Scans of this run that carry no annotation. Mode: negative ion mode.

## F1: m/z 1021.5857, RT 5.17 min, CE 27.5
966.5469:399 503.1634:273 492.5148:309 465.3033:672 428.4863:290 319.9974:354 284.1428:308 183.1637:326 91.9753:999

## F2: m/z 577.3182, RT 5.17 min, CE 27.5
465.3047:999 193.0126:37 125.9209:39 96.9611:78 91.9758:86 76.9533:37

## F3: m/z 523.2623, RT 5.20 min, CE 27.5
523.2612:134 465.3032:999 172.0443:120 127.1333:127 91.9749:308 82.0225:135 77.0976:110

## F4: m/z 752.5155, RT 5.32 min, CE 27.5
752.5134:999 352.2689:168 348.2779:175 162.9920:144 91.9789:322 91.9731:374 73.0890:137 72.0522:134

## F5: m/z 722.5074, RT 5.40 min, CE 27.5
230.3633:493 178.7734:480 151.2898:519 91.9782:792 91.9728:999 79.5300:538 52.2153:510

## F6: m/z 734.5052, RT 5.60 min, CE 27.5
734.5048:999 563.4602:51 377.7603:53 197.0416:50 156.1904:44 91.9757:190 83.9685:40 63.8827:36

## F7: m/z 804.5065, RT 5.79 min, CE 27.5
736.5197:999

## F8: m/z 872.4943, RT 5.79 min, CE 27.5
736.5199:999 113.0263:38 91.9733:72

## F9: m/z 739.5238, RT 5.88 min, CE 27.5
739.5244:999 206.0204:26 91.9762:88 57.0714:22

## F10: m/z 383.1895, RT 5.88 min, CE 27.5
383.1896:999 371.1885:69 353.1780:32 339.2006:48 117.9377:19 116.9300:552 115.9221:125 100.9348:42 99.9268:197 84.9394:21

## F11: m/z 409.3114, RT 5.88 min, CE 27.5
409.3113:999 322.0343:14 173.8753:15 119.0413:13 116.9299:40 102.0431:15 91.9749:79 78.8961:14

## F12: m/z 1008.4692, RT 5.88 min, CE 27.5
829.3671:77 738.4932:98 736.5220:999 479.1980:76 441.1328:76 170.2160:66 158.9394:82 112.9874:72 91.9771:252

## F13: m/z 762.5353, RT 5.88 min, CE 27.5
762.5336:999 579.0854:89 520.8285:88 360.9796:113 222.0048:93 112.9871:314 91.9767:383 91.9711:176 64.0297:71 57.0505:72

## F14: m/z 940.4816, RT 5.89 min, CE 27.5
785.6648:51 748.2917:65 736.5192:999 360.7021:60 284.0916:55 152.9572:49 142.1091:55 91.9771:124 91.9722:58 87.9905:47 75.0210:47

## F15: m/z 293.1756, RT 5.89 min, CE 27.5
249.1863:224 236.1053:999 221.1540:649 220.1466:217 193.1608:358 145.8117:143 114.8960:136 91.9776:371 91.9724:154

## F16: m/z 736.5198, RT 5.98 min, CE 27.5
736.5200:999 640.3972:32 474.1073:34 456.6768:31 376.1295:26 309.1590:26 303.2313:65 269.9567:29 268.7515:28 133.0762:29 127.0204:28 91.9764:105

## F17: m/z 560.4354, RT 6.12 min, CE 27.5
560.4351:999 538.2396:21 387.7623:22 307.6921:20 285.1183:21 142.8628:20 111.9792:19 110.0999:23 91.9769:45 91.9720:20 67.0022:17

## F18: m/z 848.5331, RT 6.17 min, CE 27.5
780.5469:999 664.1004:140 514.1444:117 91.9778:274

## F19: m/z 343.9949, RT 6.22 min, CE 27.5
343.9968:694 310.8790:139 300.0043:999 256.0158:487 245.9962:140 227.9846:191 212.0272:126 158.9637:162 103.9218:152 98.1010:126 95.0034:116 91.9756:254 67.0132:106 54.0224:121

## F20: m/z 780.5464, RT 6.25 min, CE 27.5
780.5468:999 573.7712:40 573.2603:45 374.6671:44 91.9770:133 83.0967:39 79.9034:36

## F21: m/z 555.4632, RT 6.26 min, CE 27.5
555.4634:101 481.4263:999 463.4158:247 137.0742:35 91.9779:58 91.9723:61

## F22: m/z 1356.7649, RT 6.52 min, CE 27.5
981.7662:999 606.1554:699 337.2434:741 336.1573:661 310.1206:823 301.1687:922 264.8581:695 190.1904:728 188.7875:742 167.8932:719 138.0239:697 137.8745:749 134.0358:793 101.9483:739

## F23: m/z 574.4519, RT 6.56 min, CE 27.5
574.4513:999 91.9783:6 91.9724:8 63.8306:52

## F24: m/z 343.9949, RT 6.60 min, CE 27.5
343.9954:618 335.1795:118 300.0056:999 256.0156:538 245.9959:114 230.0123:139 181.0042:94 165.9742:105 103.9214:305

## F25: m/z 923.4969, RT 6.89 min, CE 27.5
254.9117:36 180.9748:98 112.9871:999 91.9734:120

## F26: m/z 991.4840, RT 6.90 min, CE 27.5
859.3661:51 576.5590:44 529.0943:53 274.8033:44 248.9606:101 180.9744:152 178.1387:43 112.9872:999 93.0381:35 91.9756:146

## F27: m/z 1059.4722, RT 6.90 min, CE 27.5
787.7102:83 772.6690:67 762.1069:83 605.2549:82 467.2692:78 365.2605:66 331.2041:66 277.0309:78 248.9604:141 180.9746:213 112.9872:999 91.9797:114 91.9736:319 74.9536:76

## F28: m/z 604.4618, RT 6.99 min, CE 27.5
604.4622:999 602.0057:73 462.3801:63 196.1715:59 119.9149:54 91.9776:100 82.0893:52

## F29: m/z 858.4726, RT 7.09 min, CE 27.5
450.2418:111 171.8128:97 142.8356:97 112.9871:999 91.9790:198 91.9729:282 77.9710:96

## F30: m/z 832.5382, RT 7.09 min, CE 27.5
764.5516:999 372.4325:126 295.0013:101 182.0277:101 91.9776:370 91.9715:221

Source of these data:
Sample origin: Mus musculus
Mass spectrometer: Thermo Q Exactive Orbitrap
Treatment: vehicle
Material: blood plasma
Medium: linoleic acid-enriched diet
Run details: chromatography: Reversed phase; Thermo Acclaim C30 (150 x 2.1mm,3um); sample source: Plasma; diet: LA
Data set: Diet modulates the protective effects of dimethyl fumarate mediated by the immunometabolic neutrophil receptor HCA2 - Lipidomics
